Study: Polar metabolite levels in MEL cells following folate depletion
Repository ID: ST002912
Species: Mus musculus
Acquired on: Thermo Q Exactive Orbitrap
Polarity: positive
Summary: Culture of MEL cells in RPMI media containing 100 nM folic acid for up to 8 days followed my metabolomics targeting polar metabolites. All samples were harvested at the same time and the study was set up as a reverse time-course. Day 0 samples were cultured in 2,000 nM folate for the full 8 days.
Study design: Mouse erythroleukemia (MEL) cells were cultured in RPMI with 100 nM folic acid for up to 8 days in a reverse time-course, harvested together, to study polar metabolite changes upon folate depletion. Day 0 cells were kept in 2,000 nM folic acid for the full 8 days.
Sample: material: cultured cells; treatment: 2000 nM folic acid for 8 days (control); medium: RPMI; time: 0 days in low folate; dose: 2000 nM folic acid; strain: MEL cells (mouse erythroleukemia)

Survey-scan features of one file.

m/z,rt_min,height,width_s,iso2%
311.185,7.59,8.4e4,9,-
308.185,7.59,8.4e4,9,-
384.187,7.59,7.8e4,9,-
389.214,7.59,6.6e4,7,-
344.315,7.59,6.3e4,9,-
408.368,7.59,6.3e4,7,-
439.382,7.59,6.2e4,7,-
147.044,7.63,4.7e5,9,-
255.009,7.63,1.1e5,15,-
251.981,7.63,9.5e4,8,-
261.054,7.63,9.2e4,14,-
350.326,7.63,8.7e4,16,-
340.267,7.63,8.4e4,7,-
316.212,7.63,6.2e4,9,-
332.185,7.63,5.8e4,7,-
119.049,7.67,4.9e5,16,-
343.233,7.67,3.4e5,17,-
273.253,7.67,3.4e5,61,-
130.067,7.67,3.0e5,14,-
263.076,7.67,2.5e5,17,-
156.074,7.67,2.3e5,11,-
436.342,7.67,2.2e5,62,-
404.148,7.67,1.8e5,20,-
226.045,7.67,1.6e5,14,-
377.112,7.67,1.5e5,14,-
171.075,7.67,1.5e5,11,-
460.269,7.67,1.4e5,14,-
277.199,7.67,1.4e5,60,-
204.063,7.67,1.3e5,11,-
385.219,7.67,1.3e5,15,-
170.092,7.67,1.3e5,11,-
444.308,7.67,1.1e5,60,-
360.977,7.67,1.1e5,53,-
194.113,7.67,1.0e5,9,-
371.128,7.67,7.6e4,22,-
356.279,7.67,7.6e4,14,-
184.133,7.67,7.4e4,9,-
336.326,7.67,7.2e4,40,-
331.002,7.67,6.9e4,23,-
348.070,7.67,6.7e4,16,-
142.123,7.67,6.7e4,58,-
380.337,7.67,6.1e4,11,-
284.205,7.67,5.8e4,7,-
358.222,7.67,5.8e4,7,-
400.243,7.67,5.7e4,32,-
422.159,7.68,3.3e5,31,-
333.169,7.68,2.6e5,13,-
260.197,7.68,6.9e4,15,-
123.044,7.70,8.2e5,16,-
172.133,7.70,3.6e5,78,-
229.154,7.70,3.1e5,18,-
245.233,7.70,1.9e5,74,-
127.076,7.70,1.7e5,11,-
758.568,7.70,1.5e5,28,-
173.081,7.70,1.5e5,11,-
140.126,7.70,1.3e5,48,-
212.164,7.70,9.5e4,58,-
151.096,7.70,9.3e4,62,-
200.059,7.70,9.0e4,11,-
316.284,7.70,8.5e4,13,-
576.410,7.70,8.2e4,64,-
286.117,7.70,6.3e4,7,-
455.170,7.70,6.0e4,16,-
163.133,7.70,5.8e4,48,-
203.183,7.70,5.8e4,11,-
431.384,7.74,2.4e5,62,-
146.081,7.74,1.7e5,18,-
182.090,7.74,1.6e5,14,-
189.179,7.74,1.4e5,46,-
229.199,7.74,1.4e5,69,-
149.013,7.74,1.3e5,44,-
188.092,7.74,1.2e5,23,-
90.091,7.74,1.2e5,69,-
87.092,7.74,1.2e5,44,-
185.184,7.74,1.2e5,44,-
664.460,7.74,9.6e4,67,-
100.112,7.74,9.1e4,25,-
286.212,7.74,8.4e4,7,-
116.106,7.74,8.4e4,9,-
288.203,7.74,8.1e4,21,-
221.113,7.74,7.8e4,16,-
144.096,7.74,7.1e4,9,-
170.081,7.74,7.0e4,21,-
285.180,7.74,6.4e4,7,-
399.346,7.74,6.4e4,18,-
184.073,7.74,6.1e4,25,-
300.645,7.74,5.7e4,7,-
116.126,7.74,5.7e4,12,-
444.140,7.76,6.5e4,25,-
267.155,7.78,5.2e5,33,-
128.107,7.78,3.7e5,71,-
364.117,7.78,3.5e5,12,-
124.087,7.78,2.0e5,71,-
189.087,7.78,1.4e5,14,-
103.955,7.78,1.3e5,46,-
331.161,7.78,1.1e5,10,-
404.130,7.78,1.0e5,28,-
234.097,7.78,9.6e4,16,-
274.257,7.78,6.9e4,53,-
288.253,7.78,6.5e4,62,-
